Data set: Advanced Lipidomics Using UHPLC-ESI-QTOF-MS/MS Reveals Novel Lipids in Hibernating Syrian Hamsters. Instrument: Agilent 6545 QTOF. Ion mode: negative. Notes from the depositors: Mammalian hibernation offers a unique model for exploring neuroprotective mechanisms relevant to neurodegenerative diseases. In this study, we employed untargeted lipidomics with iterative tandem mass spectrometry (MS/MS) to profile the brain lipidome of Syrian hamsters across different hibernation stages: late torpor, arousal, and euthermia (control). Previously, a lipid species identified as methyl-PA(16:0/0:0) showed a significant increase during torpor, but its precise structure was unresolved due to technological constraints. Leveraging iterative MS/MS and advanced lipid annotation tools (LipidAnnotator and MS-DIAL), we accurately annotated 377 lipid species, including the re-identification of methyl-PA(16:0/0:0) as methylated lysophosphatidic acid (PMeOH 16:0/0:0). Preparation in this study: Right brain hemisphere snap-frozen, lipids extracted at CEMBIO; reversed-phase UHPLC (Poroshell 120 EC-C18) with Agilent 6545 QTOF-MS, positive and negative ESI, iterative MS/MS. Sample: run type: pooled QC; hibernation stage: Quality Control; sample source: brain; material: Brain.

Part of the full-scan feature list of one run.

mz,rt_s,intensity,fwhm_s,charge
561.349,435,9.3e2,5,-
796.547,435,9.0e2,4,-
524.332,435,7.8e2,12,-
498.358,436,6.0e3,5,-
297.152,436,4.9e3,7,1
452.356,436,4.6e3,4,-
1184.520,436,3.1e3,9,1
497.360,436,2.2e3,10,-
878.492,436,1.9e3,12,1
872.484,436,1.5e3,7,1
735.496,436,1.2e3,6,1
172.998,436,1.2e3,8,-
337.204,436,1.1e3,6,-
1308.511,436,9.9e2,9,-
397.226,436,9.6e2,5,-
1208.463,436,9.6e2,8,-
1036.490,436,7.5e2,8,1
776.538,436,5.6e3,3,1
864.497,436,5.2e3,9,1
393.373,436,1.7e3,11,1
353.201,436,1.5e3,5,-
896.502,436,1.5e3,10,-
533.360,436,1.2e3,7,1
1126.460,436,1.1e3,9,1
1045.460,436,9.5e2,7,1
628.284,436,9.4e2,12,-
955.492,436,9.4e2,12,-
1226.508,436,9.2e2,9,1
319.231,437,5.1e3,8,-
803.563,437,4.9e3,5,1
466.309,437,4.0e3,17,-
1103.522,437,3.4e3,9,-
127.054,437,3.4e3,8,-
806.575,437,2.8e3,4,1
523.330,437,2.0e3,11,-
847.549,437,1.3e3,8,1
496.363,437,1.2e3,10,-
800.588,437,1.2e3,7,1
327.182,437,1.1e3,10,-
120.923,437,1.0e3,8,-
807.530,437,1.0e3,7,-
928.548,437,9.7e2,6,-
151.995,437,4.3e3,8,-
740.567,437,4.1e3,6,1
911.564,437,3.5e3,6,1
946.501,437,2.1e3,9,1
825.584,437,1.7e3,5,-
786.513,437,1.2e3,5,-
852.583,437,9.1e2,4,-
1693.046,437,7.9e2,11,-
1662.996,437,7.7e2,6,1
419.301,438,1.7e3,11,-
1044.457,438,1.5e3,10,-
786.570,438,1.4e3,5,-
1266.524,438,1.2e3,9,1
1028.503,438,1.0e3,10,1
568.262,438,9.7e2,14,-
535.339,438,8.5e2,11,-
672.251,438,8.4e2,11,-
489.376,438,9.8e2,7,-
710.286,438,9.5e2,15,-
976.467,438,9.3e2,15,-
919.505,438,8.7e2,21,1
785.575,438,7.6e2,11,-
134.894,439,8.3e2,12,-
422.326,439,7.7e2,11,-
1661.992,439,7.7e2,7,-
581.393,439,1.8e3,13,1
792.289,439,8.9e2,13,-
832.548,440,5.9e3,6,1
732.268,440,1.3e3,11,1
650.265,440,1.0e3,11,-
978.503,440,8.4e2,12,-
102.964,440,8.3e2,17,-
735.540,441,2.0e3,5,1
960.494,441,1.0e3,18,-
511.349,441,3.5e3,254,1
964.508,441,1.6e3,13,-
892.487,441,1.1e3,17,-
941.488,441,8.2e2,13,-
922.521,442,1.4e3,17,1
759.581,442,1.2e3,8,-
1663.071,442,8.6e2,11,-
598.487,442,2.4e3,8,1
759.499,442,8.6e2,7,-
784.572,443,1.4e3,9,-
623.490,443,1.3e3,13,-
693.485,443,1.2e3,7,-
942.523,443,1.0e3,21,-
914.469,443,8.9e2,19,1
1046.511,443,8.9e2,10,-
965.512,443,7.5e2,13,1
620.504,443,3.0e3,8,1
571.468,443,9.9e2,7,-
698.556,443,8.5e2,6,1
1028.580,444,5.2e3,7,1
758.577,444,2.5e3,7,-
649.484,444,1.4e3,7,1
840.531,444,1.1e3,11,-
1662.071,444,8.7e2,5,-
734.533,444,8.7e2,7,-
801.467,444,8.4e2,7,1
961.497,444,7.6e2,11,-
1110.583,444,2.1e3,7,1
890.572,444,1.7e3,7,-
572.463,444,1.1e3,7,1
905.452,444,1.0e3,7,1
570.465,445,2.4e3,8,-
421.297,445,1.2e3,40,-
1192.586,445,9.5e2,8,1
648.481,445,2.9e3,8,-
221.154,445,9.0e2,33,-
294.179,445,8.3e2,24,-
622.487,446,2.5e3,12,-
171.102,446,1.5e3,103,-
453.393,447,1.1e3,55,-
770.525,448,1.7e3,9,1
451.328,448,1.2e3,103,-
668.524,448,1.1e3,7,1
869.599,449,2.1e3,7,-
860.543,449,1.6e3,10,-
110.007,449,1.4e3,47,-
744.496,449,1.3e3,6,1
845.543,449,8.6e2,4,-
951.602,449,9.2e2,8,1
1175.774,450,8.4e2,7,1
145.050,450,8.1e2,18,-
954.565,450,4.4e3,8,1
111.004,450,2.9e3,78,-
894.538,450,9.1e2,9,-
1036.567,451,2.2e3,7,1
870.602,451,1.1e3,6,-
727.452,451,1.0e3,9,1
898.557,451,9.3e2,8,1
809.513,451,4.0e3,13,-
879.534,451,9.6e2,7,1
393.317,451,9.1e2,17,-
831.437,451,9.0e2,6,-
890.513,452,3.8e3,12,-
719.544,452,1.7e3,8,1
1118.570,452,8.5e2,7,-
394.317,452,8.7e2,18,-
648.250,452,8.1e2,4,-
916.508,452,8.0e2,14,-
794.533,453,2.9e3,7,1
972.515,453,1.6e3,12,1
891.516,453,1.8e3,11,1
1054.519,453,8.3e2,10,1
784.549,454,4.1e3,7,1
1054.595,454,9.8e2,9,1
719.501,455,6.2e3,7,1
501.415,455,2.9e3,7,1
972.593,455,2.7e3,9,1
921.543,455,1.0e3,7,-
1526.021,456,1.3e3,5,1
862.595,456,9.7e2,6,1
847.493,457,2.1e3,7,1
920.540,457,1.8e3,7,-
884.501,457,1.1e3,7,-
952.508,457,1.0e3,8,-
869.508,457,9.7e2,8,-
823.548,457,9.1e2,7,1
908.468,457,8.0e2,9,1
1008.516,457,3.5e3,7,1
870.505,457,3.2e3,7,1
860.484,457,1.3e3,7,1
698.286,457,8.7e2,9,-
1090.518,458,1.9e3,7,1
1548.002,458,1.4e3,5,1
556.262,458,1.1e3,9,1
820.465,458,1.1e3,8,-
866.492,458,1.1e3,7,-
616.283,458,9.9e2,8,-
966.506,458,1.3e3,7,-
408.283,459,1.6e3,45,-
638.265,459,1.4e3,8,-
570.509,459,7.7e2,6,-
832.509,460,2.9e3,19,1
914.512,460,1.6e3,18,-
102.964,460,1.0e3,12,-
653.498,460,8.6e2,15,-
102.931,460,7.4e2,12,-
285.181,461,2.5e3,235,-
410.279,461,2.5e3,43,-
626.535,461,2.0e3,6,1
785.596,461,1.8e3,8,1
770.505,461,1.0e3,8,-
724.572,461,9.6e2,8,1
932.573,462,1.1e3,7,1
915.515,462,7.8e2,18,-
784.593,463,4.0e3,7,-
866.573,463,2.2e3,8,-
810.586,464,1.5e3,7,1
944.559,464,1.4e3,9,1
777.467,464,1.3e3,7,1
881.453,464,1.3e3,8,-
236.103,464,7.4e2,29,-
1086.584,464,2.8e3,8,1
661.480,465,3.7e3,7,1
843.581,465,2.5e3,9,1
1168.586,465,9.7e2,10,1
623.499,465,9.1e2,11,-
737.512,466,1.7e3,7,-
620.525,466,4.6e3,9,1
746.511,466,2.9e3,8,1
958.589,466,1.6e3,7,1
297.279,468,9.3e2,18,-
896.520,468,1.6e3,8,1
614.536,468,1.4e3,7,1
879.592,468,1.2e3,7,-
953.532,469,2.5e3,8,-
1035.534,469,1.0e3,8,-
763.596,469,1.4e3,7,1
892.508,469,7.9e2,8,-
873.506,470,9.9e2,9,1
719.545,470,9.3e2,7,-
952.528,470,4.3e3,8,-
910.518,470,7.4e2,10,-
1034.531,471,1.9e3,9,-
887.564,471,1.6e3,8,-
1116.534,471,1.0e3,8,-
888.567,472,1.0e3,8,1
101.060,472,9.3e2,27,-
509.456,473,8.2e2,30,-
583.513,473,9.7e2,7,-
950.599,473,8.8e2,9,-
733.517,474,1.4e3,5,1
911.566,474,8.8e2,7,-
226.163,474,7.5e2,32,-
920.558,475,7.5e2,10,1
582.509,475,2.5e3,7,-
814.539,475,1.7e3,7,1
1030.595,475,1.7e3,12,1
900.581,475,1.3e3,12,-
948.593,476,4.0e3,10,1
1063.586,476,1.0e3,11,-
1112.598,476,9.2e2,9,-
753.468,476,8.8e2,8,-
802.538,476,9.3e2,7,-
869.594,476,7.4e2,10,-
846.506,477,2.2e3,9,-
985.519,477,1.4e3,9,1
803.542,477,8.1e2,7,-
981.583,477,2.3e3,10,1
796.467,477,8.1e2,8,1
793.555,477,7.8e2,10,-
1066.518,478,1.5e3,8,1
1062.583,478,1.4e3,12,-
823.493,478,1.3e3,9,1
836.485,478,9.8e2,10,-
858.461,478,7.6e2,9,-
382.376,479,2.4e3,32,-
769.498,479,1.4e3,9,-
807.553,479,1.4e3,9,1
556.262,479,9.4e2,6,-
878.511,479,8.3e2,13,1
616.283,479,7.9e2,7,-
984.516,479,2.7e3,8,-
899.580,480,4.3e3,10,-
638.265,480,1.3e3,10,-
842.493,480,8.0e2,8,-
667.514,480,1.6e3,33,-
716.513,480,1.0e3,9,-
760.593,481,9.2e2,7,1
804.553,482,1.5e3,10,1
775.598,482,1.4e3,9,-
878.590,482,2.0e3,8,1
131.034,483,1.3e3,37,-
916.579,484,1.2e3,7,1
776.602,484,7.6e2,9,-
149.978,485,1.9e3,60,-
156.942,485,9.5e2,19,-
779.563,486,1.9e3,8,1
117.018,486,9.3e2,22,-
984.604,487,8.8e2,7,1
778.559,487,4.1e3,7,-
702.542,487,1.0e3,7,1
668.516,487,7.7e2,29,-
942.586,488,1.1e3,6,-
642.298,488,8.4e2,8,-
843.593,489,2.5e3,10,-
822.491,489,9.8e2,11,-
954.522,489,9.1e2,9,1
742.537,489,9.0e2,7,1
872.520,490,2.3e3,8,-
819.573,490,1.8e3,8,-
582.278,490,1.1e3,10,1
1010.531,490,2.9e3,10,1
1092.534,490,1.7e3,9,1
924.593,490,1.3e3,11,1
862.501,490,8.5e2,9,1
868.507,491,1.1e3,8,1
746.285,491,1.0e3,11,1
842.590,491,5.2e3,11,-
664.281,491,1.7e3,11,1
849.506,491,1.3e3,9,-
873.523,491,8.7e2,11,-
757.537,492,1.7e3,9,1
814.540,492,9.4e2,12,1
517.297,492,1.5e3,45,-
158.938,492,9.5e2,33,-
1034.474,492,7.4e2,8,-
116.928,493,2.4e3,59,-
775.528,493,1.6e3,8,-
886.518,493,8.8e2,10,-
754.538,494,2.2e3,9,-
776.525,494,1.8e3,9,1
761.540,494,2.6e3,7,1
755.541,495,1.1e3,10,1
608.525,496,3.2e3,8,1
170.968,496,8.5e2,16,-
611.499,497,1.1e3,8,-
305.022,498,1.8e3,71,-
180.975,498,1.3e3,29,-
439.320,498,8.8e2,13,-
176.949,498,9.6e2,40,-
183.004,498,9.4e2,25,-
170.832,498,8.7e2,11,-
228.938,499,1.0e3,14,-
265.007,499,7.8e2,19,-
387.025,499,2.8e3,57,-
143.991,499,1.1e3,11,-
701.511,500,5.3e3,9,1
852.586,500,4.4e3,7,1
511.016,500,1.8e3,28,-
223.019,500,1.5e3,17,-
182.970,500,1.2e3,12,-
848.550,500,1.2e3,10,-
116.972,500,9.2e2,13,-
345.014,500,8.4e2,16,-
887.567,500,3.1e3,7,1
347.010,500,2.2e3,58,-
352.998,500,7.7e2,26,-
551.010,500,7.7e2,19,-
469.026,501,1.9e3,30,-
847.557,501,1.3e3,10,-
429.013,501,1.1e3,15,-
1006.009,501,9.7e2,27,1
142.019,501,7.9e2,28,-
147.004,502,1.7e3,31,-
146.968,502,1.2e3,13,-
593.019,502,1.5e3,16,-
427.017,503,8.0e2,14,-
904.527,504,9.2e2,13,1
913.580,505,2.0e3,6,1
822.526,505,1.8e3,9,1
470.277,505,2.8e3,59,-
788.524,505,2.5e3,8,1
861.594,505,2.1e3,8,1
878.602,506,6.1e3,9,1
481.425,506,2.6e3,36,-
768.553,506,5.7e3,10,1
792.553,507,3.3e3,6,-
519.284,507,1.2e3,85,-
742.529,507,1.0e3,10,-
860.591,507,4.0e3,7,-
101.966,507,2.0e3,73,-
968.596,507,9.0e2,15,1
682.291,508,1.6e3,8,-
846.600,508,1.6e3,5,1
868.507,508,1.3e3,8,-
482.428,508,1.0e3,31,-
844.490,508,1.0e3,10,-
950.510,508,9.7e2,9,1
793.556,508,1.4e3,8,1
786.275,508,1.0e3,10,1
213.185,508,8.4e2,14,-
853.513,508,8.3e2,10,-
831.495,509,1.8e3,10,-
540.267,509,1.5e3,9,1
1494.030,509,1.3e3,6,1
102.964,509,1.2e3,62,-
518.293,509,1.0e3,13,-
1516.012,509,9.0e2,6,1
926.505,509,8.2e2,9,1
1032.513,509,7.4e2,9,1
842.590,509,4.4e3,12,1
812.544,509,2.0e3,20,-
813.548,509,1.7e3,16,-
600.288,509,1.7e3,8,1
713.511,509,1.6e3,7,-
936.513,509,1.3e3,9,1
924.594,509,1.3e3,11,1
804.471,509,1.3e3,9,-
1156.525,509,1.0e3,10,1
892.473,509,9.9e2,9,-
242.175,509,9.9e2,19,-
992.520,510,4.1e3,9,1
866.589,510,3.9e3,15,1
854.510,510,2.9e3,9,1
727.528,510,2.5e3,9,1
790.534,510,2.4e3,9,1
319.230,510,1.7e3,9,-
850.497,510,1.2e3,9,-
948.592,510,1.0e3,9,-
185.081,510,9.7e2,13,-
974.475,510,7.8e2,12,1
787.555,510,3.9e3,8,1
622.270,510,2.3e3,9,-
1074.524,510,2.2e3,9,1
